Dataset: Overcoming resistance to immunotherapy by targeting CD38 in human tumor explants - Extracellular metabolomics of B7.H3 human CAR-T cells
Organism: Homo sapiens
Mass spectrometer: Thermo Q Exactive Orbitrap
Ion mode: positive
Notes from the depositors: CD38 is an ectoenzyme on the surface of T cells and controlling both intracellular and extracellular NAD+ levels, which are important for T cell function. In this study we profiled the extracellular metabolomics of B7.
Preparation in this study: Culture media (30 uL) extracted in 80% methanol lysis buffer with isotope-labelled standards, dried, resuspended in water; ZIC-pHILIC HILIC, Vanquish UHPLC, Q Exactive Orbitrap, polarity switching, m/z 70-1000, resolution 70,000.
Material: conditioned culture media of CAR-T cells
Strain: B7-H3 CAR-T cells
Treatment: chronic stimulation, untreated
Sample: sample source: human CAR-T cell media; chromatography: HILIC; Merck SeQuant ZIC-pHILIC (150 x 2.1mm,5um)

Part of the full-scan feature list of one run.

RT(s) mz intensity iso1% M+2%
586 156.083 4.5e5 - -
586 292.643 3.6e5 - -
588 216.063 1.9e6 - -
588 194.085 1.0e6 - -
588 243.074 8.5e5 - -
588 224.067 8.5e5 - -
588 252.108 6.4e5 - -
588 275.072 3.8e5 - -
588 215.103 3.6e5 - -
588 238.045 3.6e5 - -
588 320.145 3.5e5 - -
590 170.042 6.8e5 - -
590 300.130 5.0e5 - -
591 164.092 1.7e6 - -
591 339.065 7.9e5 - -
591 912.733 6.1e5 - -
591 172.061 5.5e5 - -
591 124.041 3.5e5 - -
591 242.284 3.4e5 - -
592 115.087 2.1e6 - -
592 292.142 2.0e6 - -
592 206.055 1.5e6 - -
592 131.034 1.4e6 - -
592 317.083 1.4e6 16 -
592 125.000 1.0e6 - -
592 215.114 6.8e5 - -
592 153.071 6.2e5 - -
592 130.098 6.1e5 - -
592 89.055 5.2e5 - -
592 302.134 5.1e5 - -
592 130.090 4.7e5 - -
593 269.026 1.7e6 - -
593 114.055 1.6e6 - -
593 130.045 1.3e6 - -
593 160.074 7.7e5 - -
593 85.028 7.6e5 - -
593 185.070 5.8e5 - -
593 107.065 5.4e5 - -
593 226.038 5.2e5 - -
594 148.065 3.5e6 12 17
594 148.068 1.3e6 - -
594 85.048 1.2e6 - -
594 148.012 1.2e6 - -
594 212.005 1.1e6 - -
594 130.054 1.1e6 - -
594 141.066 7.0e5 - -
594 118.065 5.9e5 - -
594 158.093 4.7e5 - -
594 130.011 3.5e5 - -
596 319.161 2.0e6 20 -
596 214.059 1.8e6 - -
596 299.037 9.9e5 - -
596 177.100 9.6e5 - -
596 133.097 7.3e5 - -
596 200.103 6.4e5 - -
596 130.057 4.8e5 - -
596 211.056 4.0e5 - -
596 114.074 3.7e5 - -
596 151.068 3.7e5 - -
597 192.024 1.7e6 - -
597 70.065 9.5e5 - -
597 410.197 9.3e5 - -
597 321.140 4.6e5 - -
597 600.283 4.3e5 - -
598 259.140 2.3e6 13 -
598 249.144 1.8e6 - -
598 154.050 1.0e6 - -
598 249.054 3.8e5 - -
599 241.130 2.4e6 13 -
599 332.193 9.9e5 - -
599 149.023 9.5e5 - -
599 246.156 5.5e5 - -
599 200.056 4.2e5 - -
599 340.028 3.9e5 - -
600 342.140 1.1e6 - -
600 218.114 7.4e5 - -
601 271.140 9.1e5 - -
601 219.134 7.3e5 - -
601 109.101 4.6e5 - -
603 177.062 2.3e6 - -
603 285.119 2.0e6 12 -
603 273.003 1.2e6 - -
603 356.155 8.1e5 - -
603 289.052 5.3e5 - -
603 245.077 4.1e5 - -
603 197.041 4.0e5 - -
604 139.055 3.2e6 - -
604 238.092 2.4e6 - -
604 202.071 1.3e6 - -
604 178.009 1.1e6 - -
604 92.046 4.1e5 - -
604 280.102 4.1e5 - -
605 74.024 2.1e6 - -
605 133.061 1.8e6 - -
605 215.018 1.2e6 - -
605 260.074 8.5e5 - -
605 157.061 7.9e5 - -
605 218.150 6.7e5 - -
605 204.098 5.0e5 - -
605 327.076 4.8e5 - -
